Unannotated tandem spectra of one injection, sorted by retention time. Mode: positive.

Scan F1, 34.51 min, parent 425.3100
Product m/z,Relative intensity
99.099,376
123.142,62
140.117,330
141.101,187
155.157,256
156.176,175
219.249,79
267.309,55
313.356,81
323.364,60
341.366,257
369.345,999
397.445,48
407.478,410

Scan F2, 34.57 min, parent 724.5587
Product m/z,Relative intensity
184.074,56
195.036,175
518.403,146
630.530,999

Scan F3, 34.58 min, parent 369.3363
Product m/z,Relative intensity
95.086,51
97.101,45
109.101,48
121.029,83
149.060,999
243.174,163
245.154,58
313.180,142
324.328,105
326.342,47
327.080,49
350.342,82
351.344,236

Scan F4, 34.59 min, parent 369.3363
Product m/z,Relative intensity
85.105,650
149.106,264
243.189,999
243.800,80
267.309,458
284.732,42
286.156,44
309.323,93
313.335,528

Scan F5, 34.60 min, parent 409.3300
Product m/z,Relative intensity
349.433,45
353.432,999
392.454,45

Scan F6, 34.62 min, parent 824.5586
Product m/z,Relative intensity
124.003,57
140.143,60
159.910,56
184.073,999
199.811,56
207.997,139
257.758,65
271.045,58
299.087,64
316.720,60
630.506,75
639.494,463
665.510,107
683.520,410
701.510,101
710.569,64
773.347,64
781.485,119

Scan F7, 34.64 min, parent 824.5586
Product m/z,Relative intensity
639.788,999
652.710,138
657.712,123
683.693,266
701.929,277
711.785,133
726.738,125
737.789,116
739.402,300
761.743,102
764.795,110
765.740,368
766.636,153
781.798,316
788.915,126
790.728,126
806.838,815
807.726,215

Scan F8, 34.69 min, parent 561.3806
Product m/z,Relative intensity
441.502,90
473.719,48
485.677,55
501.559,188
502.838,43
503.689,219
505.549,135
516.599,189
517.775,56
525.726,120
529.740,85
542.682,233
543.670,999
544.691,132

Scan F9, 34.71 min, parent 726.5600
Product m/z,Relative intensity
184.073,151
212.257,44
214.200,41
476.411,61
518.406,626
519.400,72
520.410,62
630.530,999
632.537,250

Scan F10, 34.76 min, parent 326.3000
Product m/z,Relative intensity
88.116,479
111.127,999
228.959,436
270.326,183
283.295,209

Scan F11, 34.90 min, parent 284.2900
Product m/z,Relative intensity
102.124,270
154.963,233
166.968,321
206.925,451
219.850,187
227.261,343
229.236,436
239.277,715
242.226,999
252.305,937
276.085,390

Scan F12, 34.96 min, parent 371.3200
Product m/z,Relative intensity
111.076,74
129.031,244
147.108,259
241.235,310
259.298,999
329.388,345

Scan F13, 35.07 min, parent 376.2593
Product m/z,Relative intensity
217.173,107
241.180,90
253.249,126
257.076,121
263.256,141
275.207,133
280.332,98
291.352,138
293.351,999
302.352,312
318.299,180
319.294,162
321.365,96
330.682,188
333.751,224
346.405,105
357.844,565
361.872,98

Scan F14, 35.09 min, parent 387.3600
Product m/z,Relative intensity
123.140,169
135.139,129
149.198,127
163.155,235
175.208,141
177.226,310
219.221,913
220.074,96
255.236,93
257.257,132
327.305,363
329.325,281
330.302,272
331.344,999
343.358,134
345.408,403
359.440,129
371.443,96

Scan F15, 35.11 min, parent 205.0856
Product m/z,Relative intensity
103.857,240
120.110,66
121.147,443
123.137,446
135.181,999
146.835,76
159.206,240
163.205,752
164.115,473
188.188,414
188.881,350

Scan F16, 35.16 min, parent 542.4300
Product m/z,Relative intensity
102.091,42
123.117,511
124.120,251
283.264,92
284.267,141
285.270,51
301.293,53
340.322,463
341.325,999
342.327,560
367.340,45
457.398,72
542.428,263

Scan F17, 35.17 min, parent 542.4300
Product m/z,Relative intensity
241.259,387
286.260,79
343.146,999
424.670,364
456.691,97
481.562,78
485.670,105
486.572,82
499.594,383
523.775,109
524.728,372

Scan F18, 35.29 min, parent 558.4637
Product m/z,Relative intensity
501.500,40
502.524,90
540.666,999
541.560,195

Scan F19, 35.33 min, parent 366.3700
Product m/z,Relative intensity
83.022,77
100.098,78
156.206,123
170.204,150
184.202,238
198.220,409
212.264,547
226.287,726
240.286,798
241.089,41
254.308,999
255.003,48
268.326,983
282.332,916
283.265,120
296.371,845
308.275,47
348.415,586

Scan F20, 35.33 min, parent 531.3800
Product m/z,Relative intensity
227.083,69
269.094,44
325.156,55
363.136,67
377.188,701
419.198,999
433.250,757
475.260,870
489.313,186

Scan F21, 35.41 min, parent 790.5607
Product m/z,Relative intensity
184.192,120
605.792,807
754.885,47
756.846,390
772.820,999
773.783,96

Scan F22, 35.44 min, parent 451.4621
Product m/z,Relative intensity
163.189,140
167.169,143
181.159,174
311.193,198
365.438,131
367.389,106
390.697,194
391.483,900
394.654,215
395.401,905
419.659,191
421.700,146
432.513,381
434.658,999

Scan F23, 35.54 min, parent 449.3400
Product m/z,Relative intensity
123.112,435
137.179,223
138.868,113
193.250,114
211.237,186
251.287,102
265.302,102
275.344,129
305.316,136
329.280,120
333.365,151
379.468,143
390.881,216
392.662,227
393.422,999
404.449,162
413.507,776
433.270,208

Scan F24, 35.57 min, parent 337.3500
Product m/z,Relative intensity
81.108,272
83.100,265
124.936,402
137.184,878
151.134,999
276.781,109
280.329,129
282.346,122

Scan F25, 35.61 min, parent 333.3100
Product m/z,Relative intensity
109.136,410
124.918,111
133.033,111
151.136,883
167.201,106
175.202,374
179.172,698
207.252,999
221.267,772
247.310,443
247.977,111
261.296,229
275.271,406
277.346,682
297.365,171

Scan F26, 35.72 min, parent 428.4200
Product m/z,Relative intensity
129.042,121
245.912,89
270.331,406
298.290,78
315.349,89
319.039,547
341.149,984
342.671,112
369.422,64
370.424,200
371.412,228
372.447,999
380.703,64
384.429,150
385.456,86
386.435,170
392.686,237
398.749,138

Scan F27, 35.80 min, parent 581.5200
Product m/z,Relative intensity
437.469,89
469.695,84
479.581,90
493.650,365
496.510,134
497.361,86
507.678,173
521.501,314
523.655,371
524.788,90
525.564,682
535.743,143
536.685,222
546.688,130
549.648,184
562.759,170
563.621,999
564.606,636

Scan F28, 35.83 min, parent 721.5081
Product m/z,Relative intensity
184.043,299
559.572,193
602.767,169
606.808,160
608.730,156
609.739,236
636.273,149
647.689,186
660.979,232
661.772,359
662.827,194
663.705,574
676.216,169
686.709,192
702.746,401
703.769,999
704.876,179
710.340,228

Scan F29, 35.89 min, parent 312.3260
Product m/z,Relative intensity
71.926,144
111.113,181
140.173,172
152.891,119
178.177,109
192.212,137
205.842,105
214.260,276
227.126,143
234.291,178
235.278,110
241.274,183
252.305,736
256.157,197
270.321,351
280.175,306
295.355,999
309.244,244

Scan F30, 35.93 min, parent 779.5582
Product m/z,Relative intensity
99.973,52
116.107,213
176.128,48
184.073,999
185.077,135
211.015,53
269.969,50
273.255,50
475.831,54
479.710,50
591.969,55
638.478,94
655.491,87
726.566,52

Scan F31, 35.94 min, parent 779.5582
Product m/z,Relative intensity
184.155,236
478.495,133
576.810,172
593.734,202
594.769,309
638.667,346
655.789,351
662.878,137
665.126,240
681.714,349
691.793,138
704.012,157
719.769,538
721.864,504
736.743,207
747.822,158
761.660,999
762.603,459

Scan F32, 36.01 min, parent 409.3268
Product m/z,Relative intensity
109.097,47
123.128,64
137.006,50
165.174,60
169.155,40
171.185,88
179.158,44
307.354,57
349.375,164
352.435,77
353.352,407
373.458,128
381.425,46
390.480,334
391.470,999

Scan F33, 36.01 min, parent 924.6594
Product m/z,Relative intensity
171.138,185
227.201,999
283.263,203

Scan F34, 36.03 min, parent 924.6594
Product m/z,Relative intensity
227.260,999
283.341,341
664.729,45
839.774,48
907.013,63
907.881,164

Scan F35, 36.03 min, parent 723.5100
Product m/z,Relative intensity
133.086,249
184.073,781
223.824,123
236.239,132
253.141,269
286.052,112
313.168,172
436.695,125
505.055,112
603.533,801
625.516,999

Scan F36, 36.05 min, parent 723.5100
Product m/z,Relative intensity
625.774,168
629.681,999
663.801,68
664.703,45
665.690,48
704.713,41
705.693,213
706.686,95

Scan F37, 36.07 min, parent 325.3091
Product m/z,Relative intensity
85.980,148
138.066,98
138.926,260
168.210,479
183.029,291
186.239,119
206.102,93
209.184,97
240.269,315
267.112,999
269.212,379
296.282,113

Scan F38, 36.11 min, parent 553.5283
Product m/z,Relative intensity
269.319,65
421.487,65
441.424,112
455.357,66
468.240,72
479.495,114
490.575,100
493.403,202
495.425,305
496.530,179
497.438,852
509.002,115
518.743,77
521.646,70
525.647,74
534.987,227
535.621,999
536.612,416

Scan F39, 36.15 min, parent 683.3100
Product m/z,Relative intensity
99.997,136
109.101,152
117.974,136
121.100,134
129.825,162
131.830,132
133.137,144
141.167,131
181.082,149
291.268,183
295.197,178
309.275,231
551.312,130
551.471,309
602.285,158
609.508,363
620.543,131
623.519,999

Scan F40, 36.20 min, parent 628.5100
Product m/z,Relative intensity
431.527,291
473.558,252
475.556,441
487.652,47
501.612,155
516.588,337
517.664,367
542.635,365
543.641,207
546.714,80
556.665,85
557.797,67
572.758,56
598.835,108
610.717,999
611.747,81
613.698,358
614.739,60

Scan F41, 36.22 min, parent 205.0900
Product m/z,Relative intensity
85.072,67
109.141,40
113.107,98
132.124,173
146.941,252
148.049,222
149.086,999
149.904,224
150.897,41
152.872,42
159.874,100
187.237,449

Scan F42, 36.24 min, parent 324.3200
Product m/z,Relative intensity
86.117,355
98.055,72
103.949,55
135.125,204
142.037,84
191.229,186
199.197,80
210.186,220
250.269,60
266.085,159
270.101,74
272.876,60
280.141,387
306.784,999
310.690,258

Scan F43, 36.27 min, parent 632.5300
Product m/z,Relative intensity
432.446,98
433.466,141
434.450,56
463.502,42
476.528,97
477.543,120
478.562,51
489.595,47
490.528,42
518.594,283
519.564,999
520.525,747
545.633,99
546.622,118

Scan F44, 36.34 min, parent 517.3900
Product m/z,Relative intensity
362.389,70
363.391,75
364.386,211
390.410,55
431.490,999
461.436,216
487.536,410
499.547,74

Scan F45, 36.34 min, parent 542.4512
Product m/z,Relative intensity
301.213,26
344.264,29
385.308,53
387.277,35
387.321,76
413.339,296
430.329,64
441.371,38
456.393,579
469.400,97
471.368,42
486.276,30
486.389,37
499.399,304
527.430,37
542.453,999

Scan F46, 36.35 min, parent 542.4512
Product m/z,Relative intensity
387.438,73
430.515,54
431.474,107
441.518,66
455.739,47
456.544,999
457.407,57
479.547,67
485.498,54
486.484,209
499.551,406
507.544,44
524.607,199
525.507,108

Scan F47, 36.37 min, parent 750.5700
Product m/z,Relative intensity
146.863,77
166.907,61
184.073,999
185.079,138
195.035,86
227.200,233
255.232,91
362.331,63
363.753,59
445.412,66
551.326,73
556.577,62
566.547,63
595.300,64
607.390,80
628.775,60
652.522,111
692.447,185

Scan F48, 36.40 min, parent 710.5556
Product m/z,Relative intensity
106.866,42
184.073,80
186.182,54
481.368,49
496.271,99
496.714,52
497.272,147
517.400,185
552.332,187
553.332,272
609.395,128
629.522,999
677.832,54

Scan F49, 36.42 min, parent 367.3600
Product m/z,Relative intensity
92.941,113
111.111,740
121.162,157
123.113,937
125.104,497
137.177,999
139.161,345
153.199,235
163.197,353
181.224,578
207.265,133
227.253,167
235.184,130
241.275,202
291.331,641
311.374,933
322.365,181
339.386,390

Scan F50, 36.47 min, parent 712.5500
Product m/z,Relative intensity
571.675,60
629.757,999
630.788,92
631.786,313
694.819,90
695.735,61

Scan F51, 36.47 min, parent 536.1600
Product m/z,Relative intensity
140.143,52
149.045,433
167.055,168
221.084,84
223.064,101
239.095,58
281.051,557
299.062,999
341.018,62
344.976,149
359.029,170
415.037,565
499.450,47
503.107,63

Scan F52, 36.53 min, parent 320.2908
Product m/z,Relative intensity
81.006,352
111.137,248
149.945,131
165.035,171
179.912,500
193.051,192
208.196,317
216.253,260
248.303,382
249.273,272
258.317,102
262.234,389
264.332,999
274.296,185
278.850,119
301.350,175
302.348,956
303.345,170

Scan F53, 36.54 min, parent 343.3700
Product m/z,Relative intensity
175.225,62
231.258,71
241.258,45
244.281,69
259.249,999
260.094,98
273.233,80
285.352,51
311.280,118
315.134,75
325.369,895
326.317,81
333.929,45

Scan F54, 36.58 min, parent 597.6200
Product m/z,Relative intensity
251.186,79
341.360,66
475.423,92
485.540,40
487.474,113
489.490,251
505.497,264
541.618,151
579.564,999
580.722,165

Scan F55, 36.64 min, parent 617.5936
Product m/z,Relative intensity
478.702,74
505.678,635
515.743,99
532.594,61
533.788,92
541.749,66
555.794,63
557.684,230
558.702,66
559.740,279
561.544,493
571.636,110
572.608,249
581.671,91
582.673,100
584.215,77
599.728,999
600.601,908

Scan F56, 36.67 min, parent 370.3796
Product m/z,Relative intensity
97.090,161
167.162,227
195.069,214
204.780,70
234.217,65
238.243,60
243.251,116
244.220,296
257.265,59
283.195,93
286.325,183
298.746,78
310.334,277
314.332,228
325.315,115
329.264,570
353.307,999
354.222,168

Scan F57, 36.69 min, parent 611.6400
Product m/z,Relative intensity
149.045,285
167.056,125
221.084,312
222.085,153
239.094,216
240.095,110
281.052,120
285.010,501
286.010,300
299.061,312
300.064,185
344.976,94
355.069,731
356.070,999
357.067,116
401.985,117
416.036,85
419.993,117

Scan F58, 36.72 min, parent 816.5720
Product m/z,Relative intensity
184.118,121
283.325,127
344.394,62
631.760,92
662.699,47
675.797,176
702.734,162
704.708,77
731.471,88
756.926,101
757.742,98
772.905,48
780.851,105
782.792,627
798.742,999
799.877,175

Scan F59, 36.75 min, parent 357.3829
Product m/z,Relative intensity
135.060,70
199.121,45
270.200,82
271.336,48
300.354,97
315.258,59
321.758,48
323.398,80
328.295,52
340.415,999
342.289,71

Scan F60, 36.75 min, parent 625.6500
Product m/z,Relative intensity
189.814,52
330.738,69
435.380,135
493.421,404
523.371,64
551.466,420
565.481,999
601.265,68

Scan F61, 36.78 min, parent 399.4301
Product m/z,Relative intensity
199.081,160
217.263,52
255.320,222
273.274,78
299.225,999
315.328,43
341.205,42
343.311,117
354.428,43
381.443,476
382.373,132

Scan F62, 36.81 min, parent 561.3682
Product m/z,Relative intensity
123.117,47
140.143,135
307.108,75
363.172,999
419.235,618
421.402,56
475.298,141
542.491,139
543.492,52
561.369,41

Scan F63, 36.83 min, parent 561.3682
Product m/z,Relative intensity
474.479,47
475.438,883
542.745,121
543.538,999
544.280,62

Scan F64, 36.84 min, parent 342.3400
Product m/z,Relative intensity
298.311,129
311.295,451
324.326,25
342.337,999

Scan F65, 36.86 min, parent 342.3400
Product m/z,Relative intensity
311.385,999
312.253,66
324.359,147

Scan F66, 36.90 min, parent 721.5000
Product m/z,Relative intensity
184.073,999
185.077,82
373.304,51
623.504,45
661.561,56

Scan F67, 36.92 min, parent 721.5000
Product m/z,Relative intensity
184.087,457
423.472,282
424.504,187
579.062,175
589.568,195
623.655,236
627.688,180
636.367,248
647.807,226
660.893,349
661.723,999
662.681,245
663.833,457
665.357,199
685.618,230
703.128,530
703.793,965
704.760,262

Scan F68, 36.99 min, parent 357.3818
Product m/z,Relative intensity
104.074,569
111.116,323
184.163,845
184.846,855
193.202,420
197.244,266
217.052,333
227.266,381
234.219,272
247.259,339
259.265,545
269.237,320
272.134,360
273.232,999
285.289,479
295.227,405
313.284,976
325.372,330

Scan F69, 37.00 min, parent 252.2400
Product m/z,Relative intensity
140.184,624
153.190,999
153.999,59
155.177,161
195.187,410
195.822,40

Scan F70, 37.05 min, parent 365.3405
Product m/z,Relative intensity
95.086,643
97.101,359
109.101,947
111.117,257
113.060,966
123.081,377
123.117,999
127.075,268
137.096,417
137.132,685
141.091,227
151.112,253
151.148,553
155.107,315
165.128,202
165.164,284
347.330,222
365.336,565

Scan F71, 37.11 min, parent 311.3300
Product m/z,Relative intensity
51.942,224
160.809,286
181.152,758
195.221,163
209.258,727
240.100,303
251.285,344
252.141,596
266.812,180
279.007,182
292.358,827
294.224,252
295.066,999

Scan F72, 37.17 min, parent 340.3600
Product m/z,Relative intensity
74.100,59
111.952,47
140.020,60
184.214,53
240.288,41
242.306,449
280.344,67
281.259,51
297.257,61
313.258,143
322.401,999
324.769,48

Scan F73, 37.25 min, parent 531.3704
Product m/z,Relative intensity
457.411,99
475.468,89
512.685,70
513.512,999
514.160,100

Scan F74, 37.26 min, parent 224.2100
Product m/z,Relative intensity
110.139,268
125.147,166
127.074,114
138.160,999
139.122,90
149.193,44
153.187,132
164.187,148
165.206,69
178.172,49
182.209,82
207.260,159

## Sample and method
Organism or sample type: Homo sapiens
MS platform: LTQ Orbitrap Velos
Method: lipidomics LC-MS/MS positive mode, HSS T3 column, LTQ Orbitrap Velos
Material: primary human airway epithelial cells
Treatment: icMERS-CoV infection
Time: 48 h
Data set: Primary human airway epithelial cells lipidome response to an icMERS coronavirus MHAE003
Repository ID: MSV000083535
